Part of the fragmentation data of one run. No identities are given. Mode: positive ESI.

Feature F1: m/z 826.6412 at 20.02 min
183.873 64
462.326 15
463.320 13
464.331 21
478.232 6
495.271 6
525.985 6
597.482 9
603.528 21
689.319 7
697.450 12
738.348 7
766.761 15
767.428 69
768.553 100
772.463 6
795.180 7
809.433 8

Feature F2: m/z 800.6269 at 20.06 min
183.955 83
184.985 14
186.002 8
385.252 11
416.185 33
464.344 22
465.379 5
490.366 14
585.501 7
659.443 7
676.424 6
740.622 4
741.481 23
742.473 100
757.518 6
770.760 25
771.485 13
782.323 6

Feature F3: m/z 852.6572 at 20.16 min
403.426 4
466.453 3
542.357 3
565.817 3
579.690 7
668.173 6
778.965 3
789.318 4
792.570 18
793.560 31
794.561 100
800.922 4
807.350 4
822.579 6
832.678 5
834.711 13
842.681 3
852.645 33

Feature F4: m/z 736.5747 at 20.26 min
125.000 3
184.074 100
185.077 24
186.078 10

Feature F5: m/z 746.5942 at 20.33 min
183.991 100
184.989 26
185.984 8
605.421 4
703.398 24

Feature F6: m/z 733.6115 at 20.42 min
125.000 2
184.073 100
185.077 27
186.078 11

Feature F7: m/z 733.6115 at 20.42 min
184.033 100
185.055 39
186.081 14
715.596 24

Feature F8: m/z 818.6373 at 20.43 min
184.022 16
677.669 5
759.528 27
760.555 100

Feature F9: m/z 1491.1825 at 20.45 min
713.670 2
731.540 57
745.557 3
759.894 5
760.541 89
774.490 8
943.524 100

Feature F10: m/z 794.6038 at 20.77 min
184.028 100
651.590 4
652.584 29
653.551 43
734.547 10
735.541 4

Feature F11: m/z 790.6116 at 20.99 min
125.000 4
184.074 100
185.077 41
186.078 41
187.082 8

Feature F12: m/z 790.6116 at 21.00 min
183.977 100
184.996 46
185.996 37
186.974 11
649.437 5
747.414 5

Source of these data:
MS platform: LTQ Velos ETD
Study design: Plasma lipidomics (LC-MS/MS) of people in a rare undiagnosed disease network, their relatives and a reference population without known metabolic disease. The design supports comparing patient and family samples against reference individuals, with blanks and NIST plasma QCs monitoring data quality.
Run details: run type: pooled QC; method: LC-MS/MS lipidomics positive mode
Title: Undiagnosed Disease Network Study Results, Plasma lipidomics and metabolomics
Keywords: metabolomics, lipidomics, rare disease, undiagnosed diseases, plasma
